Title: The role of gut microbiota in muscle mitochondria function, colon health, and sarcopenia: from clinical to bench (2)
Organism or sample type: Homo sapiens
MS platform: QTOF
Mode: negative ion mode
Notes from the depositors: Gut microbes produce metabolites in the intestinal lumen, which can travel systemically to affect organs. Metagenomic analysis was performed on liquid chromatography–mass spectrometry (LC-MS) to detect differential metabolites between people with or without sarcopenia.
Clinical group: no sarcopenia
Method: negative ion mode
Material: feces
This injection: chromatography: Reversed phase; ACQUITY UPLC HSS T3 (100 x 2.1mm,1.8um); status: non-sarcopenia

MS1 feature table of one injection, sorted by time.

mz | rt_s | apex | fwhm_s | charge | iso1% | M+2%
94.981 | 749 | 2.8e2 | 4 | - | - | -
181.937 | 750 | 2.6e2 | 4 | - | - | -
178.951 | 752 | 3.0e2 | 5 | - | - | -
268.953 | 752 | 2.8e2 | 3 | - | - | -
210.901 | 753 | 3.1e2 | 4 | - | - | -
211.946 | 753 | 2.6e2 | 3 | - | - | -
200.905 | 754 | 4.1e2 | 6 | - | - | -
177.845 | 754 | 8.5e2 | 12 | - | - | -
61.989 | 754 | 6.4e2 | 16 | - | - | -
201.889 | 754 | 4.0e2 | 5 | - | - | -
179.841 | 755 | 7.8e2 | 13 | - | - | -
981.015 | 755 | 3.0e2 | 5 | - | - | -
125.874 | 756 | 8.6e2 | 13 | - | - | -
223.848 | 756 | 8.3e2 | 13 | - | - | -
149.918 | 756 | 2.5e2 | 5 | - | - | -
297.732 | 756 | 3.4e2 | 6 | - | - | -
163.839 | 756 | 2.6e2 | 5 | - | - | -
127.871 | 757 | 5.2e2 | 11 | - | - | -
161.843 | 758 | 2.8e2 | 8 | - | - | -
122.894 | 758 | 4.8e2 | 11 | - | - | -
187.861 | 758 | 2.7e2 | 5 | - | - | -
181.937 | 759 | 3.2e2 | 5 | - | - | -
143.915 | 759 | 2.7e2 | 6 | - | - | -
101.925 | 760 | 3.0e2 | 8 | - | - | -
245.868 | 760 | 2.8e2 | 2 | - | - | -
188.856 | 760 | 3.6e2 | 9 | - | - | -
196.885 | 761 | 6.3e2 | 13 | - | - | -
113.989 | 761 | 3.5e2 | 10 | - | - | -
352.823 | 761 | 9.7e2 | 17 | - | - | -
183.877 | 763 | 4.2e2 | 31 | - | - | -
212.901 | 763 | 4.2e2 | 14 | - | - | -
118.942 | 763 | 4.0e2 | 23 | - | - | -
272.828 | 763 | 3.9e2 | 15 | - | - | -
196.924 | 763 | 3.6e2 | 17 | - | - | -
135.915 | 763 | 3.3e2 | 13 | - | - | -
336.857 | 763 | 6.4e2 | 21 | - | - | -
257.924 | 763 | 4.9e2 | 24 | - | - | -
163.888 | 763 | 2.8e2 | 9 | - | - | -
178.951 | 764 | 1.2e3 | 22 | - | - | -
179.882 | 764 | 1.1e3 | 16 | - | - | -
238.888 | 764 | 8.9e2 | 21 | - | - | -
374.805 | 764 | 5.9e2 | 22 | - | - | -
259.839 | 764 | 4.1e2 | 4 | - | - | -
243.845 | 764 | 6.4e2 | 20 | - | - | -
368.790 | 764 | 6.3e2 | 19 | - | - | -
450.790 | 764 | 4.9e2 | 14 | - | - | -
218.905 | 765 | 5.4e2 | 15 | - | - | -
248.845 | 765 | 5.1e2 | 26 | - | - | -
345.807 | 765 | 3.8e2 | 6 | - | - | -
203.857 | 765 | 2.8e2 | 5 | - | - | -
314.875 | 765 | 5.4e2 | 22 | - | - | -
384.760 | 765 | 4.8e2 | 20 | - | - | -
346.814 | 765 | 4.6e2 | 23 | - | - | -
245.842 | 765 | 3.3e2 | 2 | - | - | -
270.829 | 766 | 9.3e2 | 29 | - | - | -
249.837 | 766 | 6.0e2 | 7 | - | - | -
332.837 | 766 | 3.4e2 | 6 | - | - | -
472.771 | 766 | 3.3e2 | 7 | - | - | -
466.756 | 766 | 3.0e2 | 3 | - | - | -
218.886 | 766 | 4.4e2 | 16 | - | - | -
167.905 | 766 | 3.8e2 | 20 | - | - | -
271.836 | 766 | 3.1e2 | 13 | - | - | -
150.938 | 767 | 7.1e2 | 23 | - | - | -
503.702 | 767 | 4.8e2 | 19 | - | - | -
488.738 | 767 | 3.8e2 | 15 | - | - | -
367.788 | 767 | 6.2e2 | 19 | - | - | -
390.772 | 767 | 4.2e2 | 18 | - | - | -
234.871 | 767 | 3.6e2 | 12 | - | - | -
209.903 | 767 | 3.6e2 | 7 | - | - | -
200.945 | 768 | 3.9e2 | 12 | - | - | -
168.910 | 768 | 3.5e2 | 3 | - | - | -
265.918 | 768 | 3.5e2 | 9 | - | - | -
250.846 | 768 | 3.1e2 | 5 | - | - | -
152.918 | 769 | 6.4e2 | 21 | - | - | -
389.769 | 769 | 5.7e2 | 28 | - | - | -
178.963 | 769 | 5.8e2 | 16 | - | - | -
287.831 | 769 | 5.3e2 | 20 | - | - | -
472.772 | 771 | 2.5e2 | 7 | - | - | -
87.926 | 772 | 4.0e2 | 20 | - | - | -
405.827 | 773 | 2.9e2 | 17 | - | - | -
260.874 | 774 | 2.6e2 | 5 | - | - | -
1036.992 | 774 | 2.4e2 | 4 | - | - | -
195.932 | 775 | 3.0e2 | 4 | - | - | -
113.989 | 775 | 2.9e2 | 5 | - | - | -
249.836 | 775 | 4.4e2 | 2 | - | - | -
180.831 | 775 | 4.2e2 | 28 | - | - | -
329.841 | 776 | 7.0e2 | 26 | - | - | -
223.821 | 776 | 2.9e2 | 3 | - | - | -
221.825 | 779 | 4.4e2 | 12 | - | - | -
245.843 | 779 | 4.0e2 | 10 | - | - | -
200.945 | 779 | 3.6e2 | 8 | - | - | -
218.904 | 780 | 2.9e2 | 6 | - | - | -
249.837 | 781 | 3.6e2 | 4 | - | - | -
305.797 | 781 | 4.6e2 | 37 | - | - | -
181.936 | 781 | 2.7e2 | 3 | - | - | -
273.826 | 782 | 2.8e2 | 4 | - | - | -
245.865 | 782 | 5.9e2 | 13 | - | - | -
226.824 | 783 | 3.8e2 | 4 | - | - | -
1036.992 | 783 | 2.9e2 | 14 | - | - | -
247.866 | 783 | 2.6e2 | 4 | - | - | -
